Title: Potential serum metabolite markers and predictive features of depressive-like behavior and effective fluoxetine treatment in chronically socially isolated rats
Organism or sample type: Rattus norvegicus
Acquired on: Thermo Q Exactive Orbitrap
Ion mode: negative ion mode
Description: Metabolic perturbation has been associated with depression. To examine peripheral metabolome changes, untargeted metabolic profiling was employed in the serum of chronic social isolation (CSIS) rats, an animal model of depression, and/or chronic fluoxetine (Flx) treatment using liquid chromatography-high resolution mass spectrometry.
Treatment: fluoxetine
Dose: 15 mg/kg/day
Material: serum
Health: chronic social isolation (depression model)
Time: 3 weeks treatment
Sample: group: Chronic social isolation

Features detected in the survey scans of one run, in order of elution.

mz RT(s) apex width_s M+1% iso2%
259.9627 370 2.1e4 99 - -
412.1823 370 2.0e4 23 - -
454.0446 370 1.9e4 27 - -
510.2514 370 1.9e4 17 - -
194.1192 370 1.6e4 20 - -
833.5185 370 1.4e4 33 - -
858.5216 370 9.4e3 27 - -
80.9752 370 8.0e3 33 - -
286.0024 373 3.2e5 13 - -
337.0387 373 1.3e5 13 - -
221.0671 373 1.0e5 16 - -
89.0342 373 7.5e4 17 - -
288.1087 373 7.2e4 13 - -
362.1529 373 4.7e4 26 - -
294.0650 373 3.3e4 13 - -
218.0357 373 1.5e4 43 - -
861.5503 373 1.5e4 30 - -
859.5302 373 9.8e3 20 - -
153.0203 376 1.2e5 13 - -
109.0307 376 1.1e5 16 - -
642.2618 376 4.3e4 13 - -
173.0826 376 3.8e4 39 - -
113.0369 376 1.9e4 16 - -
278.0700 380 1.0e5 13 - -
157.0263 380 4.7e4 16 - -
525.1456 380 4.3e4 20 - -
371.0956 380 3.0e4 13 - -
695.4655 380 1.1e4 20 - -
346.1076 383 1.4e5 13 - -
482.1334 383 8.7e4 13 - -
286.6219 383 3.7e4 10 - -
738.5080 383 3.3e4 17 - -
108.0228 383 3.2e4 13 - -
229.0829 383 2.1e4 20 - -
671.4655 383 2.0e4 13 - -
191.0568 383 1.9e4 59 - -
285.0824 383 1.4e4 20 - -
71.0138 386 1.2e5 20 - -
243.9679 386 9.5e4 66 - -
197.8085 386 9.3e4 13 - -
93.0100 386 5.2e4 26 - -
199.8055 386 4.3e4 13 - -
138.0319 386 3.5e4 43 - -
115.0220 386 3.4e4 50 - -
86.0001 389 2.7e5 37 - -
212.0417 389 1.7e5 10 - -
185.0229 389 1.4e5 13 - -
247.0630 389 1.1e5 13 - -
313.0927 389 6.9e4 13 - -
807.4320 389 4.9e4 10 - -
240.9791 389 3.7e4 57 - -
442.1926 389 2.5e4 13 - -
84.9911 389 2.2e4 112 - -
165.9068 389 2.1e4 36 - -
94.0056 389 1.8e4 43 - -
480.1143 393 2.7e5 17 - -
453.0955 393 2.6e5 13 - -
710.2665 393 8.3e4 13 - -
74.0249 393 6.9e4 13 - -
247.0280 393 5.9e4 13 - -
126.9063 393 2.1e4 33 - -
173.0463 393 1.8e4 23 - -
204.0881 393 1.4e4 119 - -
155.9531 393 1.3e4 83 - -
512.2678 396 5.6e5 13 31 -
89.0221 396 4.2e5 53 - -
337.0385 396 3.6e5 13 - -
289.0385 396 2.9e5 10 - -
433.1135 396 2.7e5 13 25 -
280.6218 396 2.6e5 13 34 -
581.1875 396 2.3e5 13 - -
214.9743 396 2.0e5 13 - -
164.0588 396 2.0e5 13 - -
279.6139 396 1.6e5 13 38 -
228.0102 396 1.4e5 16 - -
246.0077 396 1.4e5 10 - -
203.0679 396 1.1e5 16 - -
268.0374 396 1.0e5 13 - -
345.0395 396 9.6e4 13 - -
179.0569 396 9.0e4 56 - -
230.9971 396 8.8e4 23 - -
349.0020 396 8.2e4 13 - -
295.0125 396 8.0e4 16 - -
265.1476 396 6.9e4 20 - -
428.9586 396 6.8e4 16 - -
89.0152 396 6.7e4 43 - -
278.6060 396 6.1e4 13 - -
110.9771 396 6.0e4 16 - -
206.9973 396 4.9e4 16 - -
313.1136 396 4.7e4 13 - -
175.0189 396 4.4e4 23 - -
311.1683 396 3.6e4 29 - -
201.0230 396 3.3e4 23 - -
264.0544 396 3.2e4 13 - -
321.1185 396 3.0e4 16 - -
112.0179 396 3.0e4 26 - -
117.9300 396 2.8e4 23 - -
353.2000 396 2.5e4 13 - -
138.9719 396 2.4e4 30 - -
329.9684 396 2.2e4 109 - -
145.0153 396 2.1e4 26 - -
126.0208 396 1.9e4 33 - -
133.9930 396 1.5e4 43 - -
78.9191 396 1.3e4 23 - -
129.0400 396 1.2e4 103 - -
165.0564 396 1.1e4 66 - -
146.0371 396 1.0e4 33 - -
163.0622 399 5.1e5 13 - -
112.9869 399 4.5e5 96 - -
173.9982 399 4.4e5 10 - -
251.0772 399 4.4e5 13 - -
269.0876 399 3.7e5 13 13 -
117.0206 399 3.1e5 49 4 -
222.0808 399 2.9e5 13 - -
207.9945 399 2.7e5 10 - -
356.0983 399 2.7e5 13 - -
157.0152 399 2.5e5 23 8 -
215.0333 399 2.3e5 16 - -
116.9299 399 2.0e5 23 - -
335.1150 399 1.1e5 13 - -
300.0393 399 1.0e5 13 - -
263.0228 399 9.0e4 20 - -
160.8979 399 8.3e4 23 - -
197.0073 399 7.9e4 13 - -
89.0140 399 7.5e4 23 - -
283.1030 399 7.4e4 16 - -
377.1446 399 6.6e4 13 - -
221.0670 399 6.5e4 20 - -
456.2083 399 6.5e4 16 - -
162.8949 399 6.5e4 30 - -
177.0412 399 5.8e4 66 - -
160.0260 399 5.4e4 13 - -
168.0164 399 5.1e4 16 - -
291.1083 399 5.0e4 16 - -
63.9925 399 5.0e4 26 - -
310.0961 399 4.7e4 16 - -
325.1840 399 4.4e4 16 - -
326.9623 399 4.3e4 13 - -
324.9651 399 4.3e4 13 - -
279.1082 399 4.2e4 16 - -
102.9579 399 4.1e4 23 - -
175.0320 399 3.9e4 16 - -
159.0308 399 3.8e4 30 - -
146.0470 399 3.4e4 16 - -
361.1502 399 3.4e4 20 - -
136.9925 399 3.3e4 16 - -
277.0541 399 3.2e4 13 - -
204.0519 399 3.1e4 23 - -
69.0346 399 3.0e4 20 - -
309.1736 399 3.0e4 16 - -
128.9608 399 2.8e4 20 - -
144.9604 399 2.6e4 23 - -
96.9610 399 2.4e4 56 - -
172.0259 399 2.3e4 13 - -
336.1109 399 2.2e4 20 - -
339.1995 399 2.1e4 23 - -
203.0567 399 2.1e4 26 - -
100.0049 399 2.0e4 50 - -
88.0045 399 2.0e4 116 - -
154.9971 399 1.9e4 20 - -
110.0009 399 1.8e4 29 - -
62.9853 399 1.6e4 40 - -
205.0721 399 1.5e4 30 - -
109.0421 399 1.5e4 109 - -
297.1524 399 1.4e4 20 - -
173.0938 403 1.4e5 13 - -
162.8401 403 1.3e5 16 - -
261.0785 403 1.2e5 20 - -
160.8429 403 1.2e5 16 - -
168.0344 403 1.2e5 13 - -
425.1471 403 8.9e4 13 - -
301.0563 403 8.7e4 20 - -
792.5546 403 7.1e4 10 53 -
277.0734 403 6.8e4 20 - -
218.0673 403 5.8e4 16 - -
231.0456 403 5.4e4 13 - -
217.0298 403 5.1e4 16 - -
140.0113 403 4.4e4 13 - -
85.0299 403 3.3e4 26 - -
164.8369 403 2.9e4 13 - -
113.0006 403 2.9e4 47 - -
391.0881 403 2.5e4 16 - -
194.9611 403 2.5e4 50 - -
164.8919 403 2.2e4 30 - -
92.9286 403 2.1e4 16 - -
327.1083 403 2.0e4 13 - -
189.8588 403 1.7e4 29 - -
129.9769 403 1.6e4 46 - -
186.9151 403 1.3e4 36 - -
103.0411 406 5.0e5 73 - -
229.0485 406 1.8e5 16 - -
193.0722 406 1.0e5 23 - -
239.0774 406 5.9e4 23 - -
808.5492 406 5.0e4 13 - -
281.0847 406 4.7e4 20 - -
291.0892 406 4.6e4 20 - -
119.9482 406 4.5e4 20 - -
187.8617 406 3.9e4 20 - -
197.0130 406 3.7e4 13 - -
175.0618 406 3.6e4 30 - -
